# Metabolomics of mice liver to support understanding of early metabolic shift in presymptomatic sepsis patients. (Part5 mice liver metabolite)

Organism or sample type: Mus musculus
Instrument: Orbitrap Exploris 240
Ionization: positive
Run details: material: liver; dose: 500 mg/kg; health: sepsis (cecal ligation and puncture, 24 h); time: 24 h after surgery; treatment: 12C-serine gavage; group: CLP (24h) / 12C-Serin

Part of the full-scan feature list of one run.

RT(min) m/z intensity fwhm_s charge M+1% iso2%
7.09 768.970 1.1e5 3 - - -
7.09 706.392 9.3e4 4 - - -
7.10 88.022 7.3e5 3 - - -
7.10 245.138 3.2e5 3 - - -
7.10 857.067 2.2e5 3 - - -
7.10 846.168 1.8e5 3 - - -
7.10 207.099 1.4e5 3 - - -
7.10 705.308 1.2e5 3 - - -
7.10 386.275 1.1e5 4 - - -
7.10 199.133 1.1e5 6 - - -
7.12 544.317 7.4e5 3 - - -
7.12 856.397 4.9e5 3 - - -
7.12 856.731 3.0e5 3 - - -
7.12 343.136 2.4e5 3 - - -
7.12 228.232 1.8e5 3 - - -
7.12 149.096 8.7e4 18 - - -
7.13 280.238 5.8e5 2 - - -
7.13 306.155 2.6e5 3 - - -
7.13 281.184 2.4e5 3 - - -
7.13 184.133 2.2e5 3 - - -
7.13 139.112 1.5e5 11 - - -
7.13 179.107 9.4e4 19 - - -
7.14 219.138 7.2e5 3 - - -
7.14 335.134 5.3e5 3 - - -
7.14 229.143 4.5e5 3 - - -
7.14 301.162 3.4e5 3 - - -
7.14 846.463 2.9e5 4 - - -
7.14 269.136 2.8e5 4 - - -
7.14 239.126 9.8e4 9 - - -
7.15 241.141 6.9e5 3 - - -
7.15 209.115 3.4e5 5 - - -
7.15 128.107 1.9e5 6 - - -
7.15 137.096 1.9e5 9 - - -
7.15 675.666 1.8e5 4 - - -
7.15 72.081 1.5e5 42 - - -
7.15 118.979 1.2e5 62 - - -
7.15 136.022 1.1e5 178 - - -
7.15 128.071 9.7e4 95 - - -
7.16 169.122 4.5e5 5 - - -
7.16 675.566 2.8e5 3 - - -
7.16 168.138 2.8e5 5 - - -
7.16 750.518 2.6e5 4 - - -
7.16 186.149 2.5e5 4 - - -
7.16 764.635 2.2e5 3 - - -
7.16 113.096 1.9e5 5 - - -
7.16 97.065 1.5e5 28 - - -
7.16 699.678 1.4e5 3 - - -
7.16 119.085 1.2e5 5 - - -
7.16 183.138 9.0e4 9 - - -
7.17 151.112 6.7e5 5 - - -
7.17 107.086 6.5e5 5 - - -
7.17 321.131 3.0e5 3 - - -
7.17 750.406 2.9e5 3 - - -
7.17 191.104 2.8e5 4 - - -
7.17 81.070 2.6e5 6 - - -
7.17 163.075 2.3e5 6 - - -
7.18 599.380 5.2e5 3 2 66 -
7.18 799.626 3.0e5 3 - - -
7.18 99.080 1.3e5 8 - - -
7.19 710.887 7.5e5 3 2 46 -
7.19 789.762 6.6e5 4 3 134 -
7.19 621.393 5.0e5 3 - - -
7.19 790.318 3.7e5 5 - - -
7.19 888.481 3.3e5 3 - - -
7.19 789.649 3.3e5 5 - - -
7.19 888.733 3.2e5 3 - - -
7.19 710.787 2.8e5 3 - - -
7.19 792.317 2.2e5 3 - - -
7.19 646.353 1.5e5 3 - - -
7.19 174.128 1.1e5 5 - - -
7.20 588.830 6.1e5 3 2 64 -
7.20 711.188 6.1e5 4 - - -
7.20 711.288 5.8e5 3 - - -
7.20 643.406 3.9e5 3 - - -
7.20 228.149 3.5e5 3 - - -
7.20 117.091 3.4e5 7 - - -
7.20 434.275 2.9e5 3 - - -
7.20 888.358 2.9e5 3 - - -
7.20 713.386 1.8e5 3 - - -
7.20 686.590 1.6e5 3 - - -
7.22 273.167 5.7e5 5 - - -
7.22 233.115 3.9e5 3 - - -
7.22 207.159 2.9e5 5 - - -
7.22 857.983 2.5e5 3 2 61 -
7.22 858.237 1.9e5 3 - - -
7.22 207.099 1.6e5 4 - - -
7.22 175.133 1.5e5 4 - - -
7.22 245.100 1.4e5 75 - - -
7.22 382.837 1.2e5 25 - - -
7.22 839.981 1.1e5 3 - - -
7.22 121.101 1.1e5 11 - - -
7.23 293.186 6.8e5 3 - - -
7.23 211.133 2.5e5 12 - - -
7.23 197.117 1.8e5 9 - - -
7.23 127.112 1.7e5 3 - - -
7.23 205.988 1.1e5 20 - - -
7.24 127.015 5.5e5 3 - - -
7.24 828.145 5.0e5 5 - - -
7.24 101.060 4.0e5 5 - - -
7.24 827.978 3.4e5 3 3 87 -
7.24 828.479 3.1e5 3 - - -
7.24 687.432 3.0e5 3 - - -
7.24 235.154 1.8e5 3 - - -
7.24 181.122 1.7e5 14 - - -
7.24 131.107 1.6e5 4 - - -
7.24 210.110 1.3e5 5 - - -
7.24 146.081 9.9e4 4 - - -
7.25 314.850 1.8e5 46 - - -
7.25 75.044 1.5e5 11 - - -
7.25 87.080 1.4e5 31 - - -
7.26 336.165 5.1e5 3 - - -
7.26 709.985 2.2e5 3 - - -
7.27 179.961 6.6e5 3 - - -
7.27 181.071 5.4e5 3 - - -
7.27 163.060 4.6e5 3 - - -
7.27 189.037 4.5e5 3 - - -
7.27 193.122 2.7e5 4 - - -
7.27 168.138 2.0e5 3 - - -
7.28 133.101 6.5e5 3 - - -
7.28 123.117 5.9e5 5 - - -
7.28 189.112 5.7e5 5 - - -
7.28 171.102 5.7e5 3 - - -
7.28 203.128 5.5e5 3 - - -
7.28 202.144 5.3e5 3 - - -
7.28 93.070 4.5e5 3 - - -
7.28 183.102 4.2e5 5 - - -
7.29 164.984 2.0e5 33 - - -
7.30 195.138 2.8e5 5 - - -
7.31 109.101 3.6e5 14 - - -
7.33 195.099 7.3e5 3 - - -
7.33 83.086 6.0e5 3 - - -
7.33 173.117 3.9e5 3 - - -
7.33 776.359 3.5e5 7 - - -
7.35 788.236 7.0e5 4 - - -
7.37 177.127 7.4e5 3 - - -
7.37 783.366 7.0e5 5 3 142 -
7.37 839.606 6.7e5 4 - - -
7.37 734.655 5.4e5 3 - - -
7.37 186.149 4.5e5 4 - - -
7.38 833.605 5.6e5 5 - - -
7.39 833.461 6.1e5 5 - - -
7.39 165.127 5.7e5 3 - - -
7.39 788.687 5.0e5 4 - - -
7.39 789.063 4.6e5 4 - - -
7.39 843.241 4.3e5 5 - - -
7.41 804.814 7.5e5 4 - - -
7.41 920.073 7.1e5 3 - - -
7.41 715.725 5.3e5 3 - - -
7.46 799.109 4.1e5 4 - - -
7.47 903.857 4.0e5 5 - - -
7.48 784.709 6.1e5 5 - - -
7.49 203.086 4.4e5 36 - - -
7.49 167.107 3.4e5 15 - - -
7.53 155.107 5.9e5 13 - - -
7.53 293.196 4.3e5 3 - - -
7.55 236.907 3.3e5 76 - - -
7.58 236.162 6.3e5 3 - - -
7.58 109.065 5.5e5 3 - - -
7.58 83.086 4.2e5 8 - - -
7.58 151.112 4.0e5 7 - - -
7.59 227.127 2.5e5 5 - - -
7.60 207.138 4.8e5 3 - - -
7.63 461.291 7.2e5 3 - - -
7.65 683.379 6.5e5 3 - - -
7.66 683.545 7.1e5 3 - - -
7.66 205.122 6.0e5 3 - - -
7.66 186.149 5.5e5 4 - - -
7.66 123.080 2.7e5 9 - - -
7.66 311.183 2.5e5 3 - - -
7.66 271.190 2.1e5 4 - - -
7.67 144.138 7.1e5 3 - - -
7.67 337.116 6.3e5 3 - - -
7.67 241.141 6.0e5 3 - - -
7.67 315.134 5.7e5 3 - - -
7.67 169.122 2.7e5 10 - - -
7.67 104.963 2.0e5 3 - - -
7.68 384.296 6.5e5 4 - - -
7.68 367.269 4.8e5 3 - - -
7.68 201.149 2.7e5 7 - - -
7.69 123.117 2.5e5 22 - - -
7.71 249.185 3.2e5 3 - - -
7.71 381.298 2.9e5 7 - - -
7.71 235.169 2.4e5 3 - - -
7.71 75.044 2.1e5 10 - - -
7.71 159.982 2.0e5 3 - - -
7.75 199.180 4.7e5 4 - - -
7.76 227.212 7.4e5 3 - - -
7.76 95.086 6.2e5 6 - - -
7.76 97.101 4.6e5 3 - - -
7.76 246.222 4.2e5 3 - - -
7.76 210.185 3.8e5 3 - - -
7.76 289.141 3.7e5 6 - - -
7.76 226.951 2.3e5 54 - - -
7.78 241.178 5.0e5 3 - - -
7.78 255.158 4.9e5 9 - - -
7.78 203.128 2.6e5 3 - - -
7.79 123.080 2.8e5 11 - - -
7.80 195.138 3.7e5 10 - - -
7.80 217.144 1.9e5 5 - - -
7.81 191.164 4.6e5 5 - - -
